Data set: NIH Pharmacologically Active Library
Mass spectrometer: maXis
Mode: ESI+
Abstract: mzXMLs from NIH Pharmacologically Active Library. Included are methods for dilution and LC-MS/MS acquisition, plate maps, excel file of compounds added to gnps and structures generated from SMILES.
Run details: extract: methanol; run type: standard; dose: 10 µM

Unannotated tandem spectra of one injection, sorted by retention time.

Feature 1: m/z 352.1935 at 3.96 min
Mz: [45.939, 61.016, 88.872, 99.047, 115.059, 119.066, 123.114, 125.165, 128.067, 129.070, 137.020, 142.087, 143.068, 152.066, 153.069, 156.071, 160.117, 165.063, 173.929, 179.085, 184.119, 189.067, 193.092, 201.038, 202.076, 205.042, 205.099, 207.039, 244.122, 245.936, 274.967, 282.119, 307.982, 309.978, 333.872, 334.181]
h: [76, 112, 109, 168, 112, 118, 84, 97, 67, 86, 97, 1000, 69, 91, 67, 99, 124, 99, 114, 105, 105, 99, 84, 118, 95, 97, 95, 80, 74, 84, 107, 72, 93, 84, 72, 259]

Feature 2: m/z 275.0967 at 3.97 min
Mz: [56.894, 95.006, 109.024, 109.853, 141.071, 145.013, 150.098, 155.192, 158.199, 171.036, 173.054, 173.114, 175.060, 176.144, 183.044, 185.115, 189.996, 198.125, 198.933, 200.996, 201.046, 202.045, 216.929, 219.071, 220.056, 232.895, 237.081, 237.863]
h: [317, 178, 200, 272, 239, 217, 256, 189, 217, 239, 355, 228, 139, 206, 256, 72, 178, 206, 111, 256, 1000, 178, 178, 211, 339, 361, 294, 189]

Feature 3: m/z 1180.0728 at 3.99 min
Mz: [46.046, 136.090, 152.971, 186.123, 258.739, 258.876, 259.001, 259.058, 259.134, 260.060, 260.101, 261.052, 278.692, 340.116, 380.152, 397.977, 470.826, 509.300, 655.918, 685.435, 710.748, 751.357, 830.031, 836.149, 854.521, 855.953, 868.131, 926.987, 943.967, 944.004, 944.099, 945.003, 955.114, 967.697, 1015.989, 1056.536]
h: [218, 153, 135, 116, 189, 164, 196, 1000, 178, 156, 113, 171, 225, 98, 109, 178, 95, 229, 185, 120, 149, 135, 116, 113, 105, 102, 102, 95, 207, 298, 196, 175, 131, 120, 95, 109]

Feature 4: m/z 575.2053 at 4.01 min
Mz: [102.854, 112.031, 120.981, 137.863, 138.099, 147.898, 158.039, 166.989, 171.111, 182.032, 189.045, 201.050, 202.046, 216.931, 219.060, 221.055, 233.120, 242.072, 243.056, 244.057, 277.090, 296.094, 298.101, 301.118, 315.138, 333.156, 339.936, 387.839, 415.809, 424.163, 441.127, 485.273, 495.378, 557.699, 559.176, 572.279]
h: [191, 206, 278, 211, 191, 239, 254, 211, 163, 225, 158, 622, 187, 172, 297, 187, 292, 187, 1000, 187, 254, 158, 187, 172, 163, 191, 172, 153, 167, 172, 225, 196, 177, 201, 206, 244]

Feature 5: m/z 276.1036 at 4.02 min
Mz: [106.146, 113.905, 118.845, 119.038, 133.040, 159.936, 171.049, 172.112, 173.048, 173.892, 175.110, 180.928, 198.931, 201.049, 201.258, 202.045, 202.228, 204.128, 219.053, 232.889, 234.956, 236.940, 243.069, 249.010]
h: [202, 142, 135, 142, 30, 166, 36, 45, 133, 105, 87, 90, 145, 1000, 96, 105, 90, 30, 142, 123, 114, 130, 99, 114]

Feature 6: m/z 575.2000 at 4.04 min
Mz: [103.050, 118.117, 133.981, 165.007, 201.048, 201.255, 202.051, 207.053, 216.062, 219.057, 220.065, 221.893, 242.069, 243.058, 244.057, 245.739, 268.100, 296.094, 297.098, 298.099, 299.104, 315.135, 316.138, 333.141, 334.156, 335.062, 340.876, 352.012, 358.882, 393.010, 400.041, 459.110, 506.143, 513.314, 540.754, 558.192]
h: [171, 142, 179, 138, 748, 175, 167, 175, 130, 142, 167, 171, 423, 1000, 248, 154, 159, 142, 179, 179, 171, 561, 146, 159, 130, 159, 167, 159, 138, 163, 138, 171, 134, 150, 130, 146]

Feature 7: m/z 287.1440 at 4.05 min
Mz: [72.960, 99.865, 104.962, 114.950, 124.032, 134.075, 134.939, 136.020, 146.016, 154.066, 166.873, 170.090, 170.833, 171.018, 172.125, 183.049, 184.113, 185.104, 186.110, 196.119, 198.039, 199.028, 201.045, 202.055, 207.102, 215.065, 219.055, 220.050, 225.050, 225.154, 227.094, 229.168, 243.061, 244.935, 247.126, 268.197]
h: [310, 379, 283, 262, 234, 310, 248, 248, 255, 297, 359, 276, 214, 310, 331, 324, 221, 221, 200, 559, 593, 331, 1000, 262, 338, 248, 441, 283, 262, 248, 317, 248, 276, 338, 352, 234]

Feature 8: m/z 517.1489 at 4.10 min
Mz: [45.048, 106.107, 129.076, 131.087, 153.067, 174.058, 183.113, 190.960, 191.029, 201.047, 202.050, 215.077, 219.056, 220.059, 229.062, 237.179, 240.056, 241.888, 242.898, 243.056, 244.055, 244.082, 246.060, 263.098, 275.095, 276.096, 278.885, 280.053, 289.910, 421.082, 447.684, 458.270, 469.341, 499.122, 500.138, 512.588]
h: [131, 124, 115, 82, 75, 93, 91, 107, 96, 1000, 185, 79, 271, 89, 72, 89, 84, 75, 84, 416, 98, 82, 79, 84, 248, 110, 84, 89, 89, 105, 107, 82, 82, 86, 91, 98]

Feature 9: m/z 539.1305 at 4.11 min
Mz: [98.994, 106.974, 174.870, 196.916, 244.928, 248.997, 279.066, 280.076, 281.804, 283.053, 283.725, 284.052, 286.046, 297.080, 298.081, 311.080, 315.024, 315.088, 326.879, 332.909, 336.864, 338.950, 343.818, 360.898, 374.896, 376.984, 377.451, 395.025, 395.994, 415.189, 429.854, 447.861, 454.965, 474.031, 492.940, 497.191]
h: [198, 270, 240, 281, 186, 281, 245, 258, 186, 1000, 162, 192, 245, 677, 234, 222, 162, 293, 234, 305, 240, 245, 198, 216, 162, 275, 281, 293, 240, 299, 204, 228, 270, 234, 240, 240]

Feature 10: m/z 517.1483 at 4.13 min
Mz: [45.068, 91.054, 104.999, 105.039, 125.952, 130.939, 141.035, 147.035, 173.050, 181.019, 185.050, 187.854, 201.047, 202.052, 203.057, 218.973, 219.056, 220.066, 238.142, 243.056, 244.056, 258.076, 267.071, 275.097, 276.092, 297.252, 331.940, 336.189, 354.784, 380.163, 412.900, 416.979, 450.143, 452.891, 499.130, 500.144]
h: [71, 92, 100, 82, 143, 98, 80, 71, 98, 94, 82, 80, 1000, 73, 76, 120, 271, 169, 86, 547, 112, 114, 90, 345, 159, 88, 102, 90, 96, 96, 73, 86, 76, 78, 80, 90]

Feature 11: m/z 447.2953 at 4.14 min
Mz: [126.984, 146.103, 149.023, 179.826, 187.077, 240.985, 250.277, 276.841, 279.118, 288.965, 293.091, 303.950, 316.842, 318.020, 352.075, 352.874, 357.782, 359.251, 380.151, 396.862, 447.291]
h: [179, 247, 149, 153, 149, 260, 47, 89, 166, 140, 157, 85, 128, 136, 123, 119, 149, 264, 106, 157, 1000]

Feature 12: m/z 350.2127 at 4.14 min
Mz: [95.084, 118.899, 123.043, 127.057, 128.078, 129.066, 129.081, 131.046, 168.967, 171.132, 183.033, 184.122, 185.131, 193.095, 201.033, 208.123, 221.089, 222.096, 235.019, 237.044, 238.044, 249.201, 264.145, 265.031, 266.037, 273.704, 276.987, 278.945, 280.049, 288.999, 296.878, 304.019, 307.953, 307.986, 308.974, 326.868]
h: [537, 491, 389, 417, 444, 306, 500, 417, 407, 454, 241, 352, 556, 185, 694, 222, 472, 398, 435, 621, 259, 269, 306, 315, 139, 333, 269, 315, 352, 417, 407, 528, 389, 1000, 259, 463]

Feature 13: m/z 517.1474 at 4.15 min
Mz: [123.076, 140.946, 145.109, 159.850, 160.984, 165.014, 178.122, 183.035, 185.952, 193.876, 198.941, 200.088, 201.047, 202.048, 203.031, 204.055, 204.857, 215.059, 219.055, 222.952, 240.155, 243.056, 244.060, 258.071, 262.949, 271.063, 275.095, 284.923, 287.948, 291.196, 302.214, 303.211, 358.173, 499.131]
h: [60, 57, 71, 55, 52, 48, 53, 48, 77, 54, 54, 64, 1000, 200, 50, 91, 60, 91, 309, 56, 57, 723, 82, 89, 52, 53, 234, 66, 55, 50, 57, 59, 81, 56]

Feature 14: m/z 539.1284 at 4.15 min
Mz: [53.017, 106.017, 137.067, 217.087, 220.038, 225.925, 231.206, 246.154, 251.065, 252.056, 265.034, 279.062, 279.706, 280.062, 282.075, 283.050, 297.076, 298.085, 299.938, 309.068, 319.085, 324.337, 336.185, 338.232, 385.252, 395.456, 424.478, 451.486, 454.931, 474.946, 515.901, 537.325, 537.371, 539.126]
h: [103, 106, 149, 149, 142, 170, 216, 131, 103, 152, 103, 567, 113, 131, 131, 287, 1000, 270, 156, 110, 103, 145, 177, 145, 117, 209, 106, 184, 113, 142, 124, 103, 121, 507]

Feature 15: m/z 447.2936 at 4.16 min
Mz: [147.117, 172.946, 184.968, 193.012, 197.120, 199.129, 237.163, 242.065, 254.959, 255.022, 271.017, 276.861, 287.081, 299.880, 314.950, 347.189, 382.873, 400.231, 443.160, 447.288]
h: [240, 177, 181, 225, 74, 177, 221, 88, 240, 206, 191, 186, 132, 294, 206, 157, 137, 152, 127, 1000]

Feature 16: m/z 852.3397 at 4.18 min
Mz: [127.055, 128.065, 129.070, 148.165, 160.891, 201.047, 208.120, 236.159, 241.910, 243.057, 273.142, 275.093, 275.257, 292.189, 293.705, 317.240, 321.058, 336.196, 337.200, 349.678, 358.174, 359.191, 382.164, 499.134, 519.814, 556.139, 561.173, 571.063, 589.035, 602.101, 635.953, 655.974, 675.115, 677.998, 694.005, 807.996]
h: [130, 103, 276, 95, 108, 95, 105, 103, 141, 270, 95, 386, 132, 116, 146, 100, 95, 1000, 230, 95, 95, 105, 119, 100, 95, 100, 116, 97, 141, 111, 114, 97, 122, 114, 100, 143]

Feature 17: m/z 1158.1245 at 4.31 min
Mz: [80.998, 88.118, 207.882, 233.083, 237.109, 238.108, 239.064, 239.089, 247.793, 250.176, 254.054, 260.043, 329.248, 406.973, 420.090, 536.223, 559.754, 577.810, 606.254, 657.774, 659.828, 666.157, 677.791, 697.645, 698.602, 727.335, 862.083, 871.999, 926.338, 936.592, 937.664, 943.992, 944.999, 950.972, 1034.828, 1108.533]
h: [144, 61, 107, 76, 1000, 526, 101, 193, 89, 110, 58, 86, 107, 80, 150, 86, 104, 98, 95, 80, 80, 80, 110, 104, 147, 116, 113, 76, 58, 80, 67, 110, 229, 92, 58, 76]

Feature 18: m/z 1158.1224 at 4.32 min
Mz: [92.875, 104.993, 170.001, 175.956, 186.884, 190.966, 221.144, 225.109, 233.113, 236.878, 237.110, 237.157, 238.119, 239.089, 239.115, 241.137, 255.121, 298.070, 337.091, 393.290, 415.671, 490.821, 581.721, 587.216, 640.962, 645.859, 686.983, 700.313, 741.049, 836.017, 847.884, 878.724, 914.769, 944.003, 944.068, 946.002]
h: [76, 94, 74, 84, 76, 108, 78, 68, 96, 74, 1000, 94, 143, 76, 108, 124, 98, 102, 70, 70, 62, 66, 70, 64, 76, 70, 96, 70, 72, 64, 64, 76, 74, 66, 80, 68]

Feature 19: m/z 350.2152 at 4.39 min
Mz: [58.060, 60.984, 82.104, 91.054, 100.114, 103.054, 127.071, 128.064, 128.110, 129.070, 130.076, 150.077, 154.088, 155.066, 156.101, 165.070, 167.088, 176.995, 178.080, 181.103, 182.115, 244.269, 250.174, 257.189, 258.889, 291.186, 316.220]
h: [69, 58, 62, 58, 57, 97, 57, 244, 78, 1000, 69, 76, 76, 67, 69, 74, 61, 65, 69, 68, 135, 58, 58, 58, 69, 61, 78]

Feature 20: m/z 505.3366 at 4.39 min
Mz: [133.089, 162.932, 164.905, 168.965, 173.090, 195.075, 199.096, 208.135, 208.951, 221.052, 244.026, 244.894, 254.880, 258.166, 270.841, 276.134, 282.145, 287.820, 298.926, 317.176, 340.087, 340.263, 371.245, 371.954, 401.009, 402.066, 428.255, 429.282, 435.224, 447.298, 466.449, 472.205, 482.869, 501.029, 503.259, 505.331]
h: [44, 62, 60, 64, 67, 55, 99, 48, 99, 101, 110, 64, 92, 73, 80, 53, 85, 76, 71, 80, 37, 32, 87, 64, 85, 92, 101, 89, 99, 92, 101, 94, 34, 57, 67, 1000]

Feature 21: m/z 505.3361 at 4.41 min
Mz: [125.947, 197.982, 202.078, 222.133, 223.887, 273.168, 289.010, 306.140, 306.826, 341.242, 357.187, 357.323, 387.231, 391.768, 412.092, 414.913, 418.883, 419.128, 419.963, 428.923, 448.468, 477.365, 478.740, 479.999, 492.737, 499.022, 502.977, 505.335]
h: [22, 35, 31, 43, 28, 26, 41, 40, 57, 48, 33, 40, 46, 41, 24, 14, 33, 49, 33, 46, 48, 34, 43, 27, 11, 27, 37, 1000]

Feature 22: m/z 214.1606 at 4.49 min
Mz: [48.972, 128.103, 138.893, 141.059, 147.038, 155.071, 156.082, 169.120, 170.056, 171.107, 172.112, 174.024, 183.086, 186.093, 200.091, 203.095, 214.163]
h: [227, 207, 242, 192, 293, 167, 222, 222, 278, 1000, 151, 237, 167, 404, 278, 227, 510]

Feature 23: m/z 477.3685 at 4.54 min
Mz: [88.972, 135.965, 174.991, 206.899, 216.970, 227.124, 234.873, 240.103, 250.176, 251.130, 251.180, 252.183, 265.152, 272.143, 284.128, 397.235, 415.992, 442.227, 459.272, 474.270, 475.228]
h: [107, 90, 68, 87, 99, 94, 128, 80, 1000, 90, 252, 70, 68, 77, 99, 87, 75, 87, 65, 73, 36]

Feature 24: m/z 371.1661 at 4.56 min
Mz: [56.933, 98.098, 101.070, 102.089, 123.122, 126.008, 126.130, 127.130, 142.028, 174.216, 177.054, 180.080, 198.035, 201.044, 205.088, 212.015, 226.063, 226.093, 226.168, 227.046, 230.012, 237.059, 241.985, 245.047, 258.042, 260.042, 266.151, 268.876, 271.090, 284.172, 291.146, 302.145, 324.172, 329.169, 358.121, 371.162]
h: [159, 746, 112, 122, 169, 176, 1000, 122, 139, 125, 146, 112, 132, 183, 169, 176, 146, 139, 122, 105, 119, 139, 136, 217, 630, 153, 136, 166, 159, 163, 125, 115, 122, 119, 180, 108]

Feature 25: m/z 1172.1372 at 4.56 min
Mz: [184.168, 189.048, 200.001, 250.180, 251.128, 251.255, 252.128, 268.097, 298.125, 380.156, 419.071, 505.234, 542.051, 602.130, 697.662, 719.168, 757.015, 771.591, 811.087, 812.164, 833.148, 852.109, 864.014, 870.773, 882.511, 885.582, 902.178, 922.938, 928.291, 936.898, 944.007, 945.262, 1002.308, 1003.802, 1036.918, 1116.707]
h: [74, 122, 132, 112, 1000, 44, 152, 125, 41, 118, 166, 101, 51, 84, 176, 142, 112, 95, 41, 57, 108, 105, 112, 84, 115, 112, 68, 98, 139, 91, 71, 78, 64, 47, 135, 74]

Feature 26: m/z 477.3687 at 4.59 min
Mz: [94.051, 107.969, 109.105, 109.911, 153.010, 199.213, 213.079, 219.265, 226.246, 233.120, 236.113, 249.029, 249.136, 250.178, 251.120, 251.179, 253.100, 257.058, 279.058, 283.119, 298.111, 302.142, 308.922, 312.683, 328.833, 340.902, 365.062, 370.145, 375.043, 390.800, 393.097, 395.183, 409.100, 421.155, 474.287, 475.172]
h: [88, 108, 94, 106, 86, 72, 76, 74, 104, 88, 70, 84, 92, 1000, 236, 412, 120, 80, 72, 62, 60, 78, 60, 72, 108, 56, 64, 46, 72, 70, 94, 54, 64, 70, 76, 82]

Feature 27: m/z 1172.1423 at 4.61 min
Mz: [71.911, 193.878, 251.126, 251.175, 252.113, 252.140, 253.053, 253.138, 254.038, 260.172, 486.821, 496.029, 510.144, 608.014, 616.322, 645.697, 646.193, 655.276, 656.764, 716.975, 799.682, 803.818, 805.823, 840.667, 852.887, 930.656, 943.310, 943.963, 943.978, 944.005, 944.983, 969.617, 969.995, 976.938, 1093.739, 1153.531]
h: [215, 157, 1000, 157, 157, 251, 90, 278, 94, 184, 130, 135, 103, 193, 170, 215, 117, 94, 206, 76, 117, 139, 157, 126, 166, 179, 103, 126, 184, 197, 103, 108, 144, 179, 90, 108]

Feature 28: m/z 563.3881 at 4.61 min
Mz: [79.991, 107.967, 128.121, 136.981, 153.059, 164.869, 217.054, 251.175, 252.100, 258.972, 285.058, 293.060, 306.861, 309.041, 325.955, 334.156, 334.214, 337.098, 338.170, 339.115, 347.066, 368.882, 371.244, 400.052, 402.476, 409.905, 409.998, 434.949, 445.262, 452.837, 514.112, 523.551, 561.319]
h: [699, 452, 342, 534, 589, 616, 712, 438, 411, 712, 479, 1000, 397, 315, 589, 575, 507, 301, 356, 520, 342, 561, 342, 575, 767, 630, 383, 507, 370, 425, 452, 110, 438]

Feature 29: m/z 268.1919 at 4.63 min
Mz: [92.008, 111.070, 121.088, 123.005, 128.058, 132.082, 143.076, 155.080, 166.999, 168.071, 170.984, 171.057, 179.075, 181.995, 182.083, 183.065, 183.087, 184.109, 185.117, 194.023, 196.113, 197.112, 211.131, 212.127, 223.122, 240.174]
h: [1000, 944, 907, 926, 611, 648, 926, 796, 259, 611, 871, 407, 556, 574, 796, 722, 574, 926, 574, 241, 759, 796, 741, 722, 833, 815]

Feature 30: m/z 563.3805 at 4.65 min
Mz: [139.998, 189.048, 197.121, 206.890, 214.879, 236.900, 240.211, 255.013, 263.001, 273.172, 276.130, 291.342, 313.208, 324.154, 333.171, 337.234, 352.146, 366.832, 372.231, 375.020, 386.828, 389.169, 392.841, 415.128, 419.006, 422.337, 474.508, 487.266, 497.574, 525.311, 542.310, 545.969, 556.755, 560.773, 561.338, 563.378]
h: [41, 34, 42, 32, 34, 30, 30, 31, 30, 29, 35, 36, 29, 35, 36, 32, 31, 33, 37, 34, 34, 37, 40, 40, 39, 39, 34, 35, 49, 34, 30, 30, 30, 36, 38, 1000]

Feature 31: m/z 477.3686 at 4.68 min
Mz: [82.979, 99.051, 123.120, 167.076, 168.895, 172.115, 197.965, 214.158, 219.174, 241.084, 245.181, 250.178, 251.163, 251.185, 251.207, 252.926, 253.144, 253.170, 255.004, 258.902, 261.190, 266.177, 276.938, 295.163, 300.922, 308.139, 309.034, 317.197, 320.199, 331.154, 363.842, 408.030, 429.265, 475.296, 475.315, 475.325]
h: [79, 106, 82, 65, 103, 130, 72, 96, 135, 115, 108, 1000, 75, 125, 96, 72, 111, 113, 75, 89, 106, 96, 94, 99, 108, 91, 101, 79, 87, 65, 99, 144, 60, 91, 58, 99]

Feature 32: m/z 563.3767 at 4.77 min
Mz: [98.980, 146.987, 151.990, 172.073, 198.091, 209.169, 213.117, 225.026, 244.147, 248.919, 261.087, 280.886, 305.935, 309.156, 318.155, 319.178, 323.227, 341.244, 342.031, 360.883, 365.442, 376.814, 399.257, 402.229, 415.229, 415.266, 415.412, 445.275, 454.859, 468.949, 484.808, 489.266, 499.777, 540.416, 561.353, 563.380]
h: [137, 206, 145, 282, 117, 153, 169, 149, 173, 214, 181, 153, 129, 181, 133, 125, 133, 137, 206, 177, 141, 181, 129, 194, 149, 133, 121, 129, 125, 129, 145, 185, 165, 198, 238, 1000]

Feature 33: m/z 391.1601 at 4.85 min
Mz: [103.943, 121.029, 131.895, 132.080, 146.120, 146.966, 149.016, 149.033, 149.107, 150.094, 150.959, 152.956, 153.880, 156.081, 165.038, 201.045, 202.055, 202.140, 214.896, 217.160, 219.052, 220.056, 242.071, 243.058, 250.186, 254.883, 263.079, 265.042, 296.207, 304.881, 310.849, 326.024, 344.288, 346.270, 347.178, 389.253]
h: [391, 674, 174, 406, 333, 362, 427, 268, 812, 188, 261, 406, 290, 312, 333, 1000, 341, 232, 362, 355, 587, 341, 391, 507, 196, 319, 275, 283, 203, 341, 312, 348, 312, 174, 181, 370]

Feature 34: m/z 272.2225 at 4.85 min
Mz: [100.958, 107.085, 140.993, 144.898, 158.926, 159.931, 160.112, 166.108, 173.055, 173.135, 174.833, 182.105, 201.048, 202.908, 212.142, 219.065, 226.132, 234.081]
h: [181, 181, 204, 204, 153, 227, 190, 231, 259, 125, 176, 204, 1000, 56, 208, 194, 139, 120]

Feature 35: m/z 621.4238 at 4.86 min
Mz: [72.922, 107.965, 123.120, 176.897, 182.906, 223.872, 229.783, 250.178, 253.182, 266.138, 285.075, 295.909, 316.903, 317.864, 323.234, 333.898, 335.073, 348.834, 356.890, 372.146, 395.892, 418.073, 434.140, 465.065, 465.112, 482.012, 489.971, 536.841, 545.099, 572.888, 591.172, 603.298, 611.027, 618.433, 619.414, 621.419]
h: [61, 53, 58, 86, 45, 78, 73, 88, 63, 83, 88, 60, 60, 56, 63, 53, 61, 60, 58, 45, 66, 71, 46, 73, 63, 78, 71, 48, 95, 76, 71, 53, 58, 51, 46, 1000]

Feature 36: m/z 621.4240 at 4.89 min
Mz: [63.007, 126.059, 147.973, 151.076, 206.913, 213.126, 274.172, 274.950, 285.165, 292.927, 316.223, 335.095, 348.269, 350.907, 351.862, 362.806, 371.142, 372.131, 383.862, 395.135, 404.059, 442.088, 451.334, 466.899, 474.097, 489.319, 504.518, 522.208, 546.880, 550.026, 560.263, 569.302, 612.966, 617.919, 619.379, 621.417]
h: [52, 32, 39, 33, 40, 54, 45, 35, 33, 33, 44, 45, 33, 36, 32, 44, 48, 35, 32, 34, 37, 38, 32, 35, 32, 34, 46, 37, 47, 33, 38, 51, 37, 34, 34, 1000]

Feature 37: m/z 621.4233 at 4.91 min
Mz: [107.967, 127.012, 139.080, 158.961, 220.933, 249.176, 272.313, 274.931, 289.954, 297.070, 304.103, 324.057, 328.039, 331.215, 361.848, 389.997, 392.036, 417.914, 430.263, 431.680, 431.891, 437.289, 439.026, 442.130, 455.109, 471.897, 480.858, 487.326, 502.290, 534.965, 554.371, 575.621, 582.018, 605.391, 614.238, 621.419]
h: [18, 19, 24, 28, 30, 26, 18, 19, 22, 18, 21, 23, 32, 20, 23, 25, 23, 23, 21, 23, 21, 19, 19, 22, 19, 19, 29, 23, 19, 21, 24, 26, 27, 20, 26, 1000]

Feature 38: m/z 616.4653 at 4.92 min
Mz: [216.864, 243.100, 250.170, 278.101, 284.920, 315.109, 322.182, 324.132, 329.211, 337.098, 348.109, 350.888, 376.157, 378.674, 385.303, 414.098, 417.101, 420.963, 433.232, 441.908, 442.846, 453.875, 457.077, 461.073, 465.790, 480.797, 485.158, 499.710, 516.005, 547.066, 571.859, 579.562, 583.666, 586.415, 589.368]
h: [302, 1000, 472, 623, 755, 717, 717, 736, 490, 358, 509, 717, 679, 434, 245, 472, 566, 755, 773, 434, 434, 566, 660, 660, 472, 812, 528, 566, 434, 434, 396, 358, 340, 226, 679]

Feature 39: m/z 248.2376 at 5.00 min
Mz: [72.029, 100.976, 106.066, 106.093, 107.950, 116.067, 119.075, 120.080, 131.888, 134.985, 138.026, 145.084, 149.899, 155.023, 162.171, 167.146, 167.957, 172.972, 182.002, 182.938, 185.925, 216.184, 223.131, 231.109, 243.236, 248.234]
h: [351, 433, 876, 526, 330, 577, 464, 392, 619, 247, 351, 320, 423, 320, 175, 217, 330, 433, 516, 351, 289, 577, 196, 299, 227, 1000]

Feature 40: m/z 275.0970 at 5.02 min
Mz: [114.978, 121.880, 133.102, 136.090, 137.102, 155.067, 160.031, 160.122, 161.981, 165.951, 171.111, 177.119, 179.056, 184.106, 185.125, 188.930, 194.003, 194.050, 194.186, 196.911, 198.239, 200.141, 201.048, 202.058, 204.198, 204.820, 212.017, 219.053, 234.989, 246.957, 271.112]
h: [401, 204, 365, 307, 336, 219, 372, 299, 248, 66, 321, 292, 146, 328, 292, 226, 226, 204, 161, 234, 131, 263, 1000, 255, 255, 66, 102, 226, 285, 248, 321]
